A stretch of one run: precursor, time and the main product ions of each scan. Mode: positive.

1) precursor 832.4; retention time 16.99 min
**over 70%** 832.3
**30 to 70%** 563.0,678.1
**10 to 30%** 564.1
**up to 10%** 422.6,454.1,504.2,508.2,546.9,581.0,581.9,589.8,602.4,679.1,716.2,717.1,718.2,783.3

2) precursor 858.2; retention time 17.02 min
**over 70%** 462.0,840.2
**30 to 70%** 589.0
**10 to 30%** 377.0,482.1,646.5,755.2,839.2
**up to 10%** 397.2,481.3,513.1,556.2,563.0,636.1,641.2,736.9,743.3,858.5

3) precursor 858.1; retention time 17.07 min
**over 70%** 462.0,589.0,840.2
**30 to 70%** 839.0
**10 to 30%** 397.0,482.0,570.9,755.1,773.3
**up to 10%** 377.0,390.4,444.0,459.8,522.0,588.2,606.9,615.8,646.0

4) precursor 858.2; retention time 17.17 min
**over 70%** 461.9,589.0,840.2
**10 to 30%** 376.9,396.9,482.0,755.2,773.3
**up to 10%** 356.9,358.7,390.0,628.1,646.1,715.2,731.1,741.9,796.3,839.0

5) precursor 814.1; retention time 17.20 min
**over 70%** 443.9,556.9
**10 to 30%** 454.7,544.3,796.1
**up to 10%** 331.0,344.8,359.0,398.5,400.0,469.1,532.0,542.4,578.0,678.3,711.0,753.4,755.4

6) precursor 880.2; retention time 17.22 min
**over 70%** 726.2
**30 to 70%** 611.1,737.3,880.3
**10 to 30%** 612.2,727.2,738.3
**up to 10%** 468.1,483.8,501.9,504.4,555.1,583.1,622.3,629.0,681.2,816.1,862.1

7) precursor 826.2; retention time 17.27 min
**over 70%** 443.9,556.9
**10 to 30%** 358.9,467.9,808.2
**up to 10%** 269.8,330.9,375.8,383.0,399.6,443.2,528.9,598.1,710.9

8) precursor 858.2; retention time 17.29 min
**over 70%** 462.0,589.0,840.2
**10 to 30%** 376.9,397.0,482.0,755.2,773.2
**up to 10%** 390.1,522.1,542.4,578.2,598.1,616.0,628.2,640.1,646.1,731.0

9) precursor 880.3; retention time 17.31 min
**over 70%** 726.2
**30 to 70%** 611.1,737.3,880.2
**10 to 30%** 612.1,727.2,738.4
**up to 10%** 430.0,468.1,502.1,555.0,583.1,622.1,681.3,682.3,816.3,818.3,862.2

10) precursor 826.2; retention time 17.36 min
**over 70%** 443.9,556.9
**10 to 30%** 358.9,808.1
**up to 10%** 269.8,330.9,383.0,450.0,468.0,598.2,610.1,693.1,710.9

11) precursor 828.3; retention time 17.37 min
**over 70%** 557.9
**30 to 70%** 443.8,444.9,556.8,558.8
**10 to 30%** 359.2,360.9,445.9,468.1,809.1
**up to 10%** 269.9,271.0,332.0,360.0,383.1,468.9,469.9,810.0

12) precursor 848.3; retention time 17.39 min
**over 70%** 694.2
**30 to 70%** 848.2
**10 to 30%** 695.2
**up to 10%** 579.0,597.3,598.2,605.2,606.1,751.2,752.3,830.3

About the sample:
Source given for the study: six distinct collections of cyanobacteria
Acquired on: LCQ Classic
Preparation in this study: Cyanobacterial extracts fractionated into nine fractions by polarity; LC-MS/MS on an LCQ Classic.
Title: Molecular networking as a dereplication strategy-Figure 3
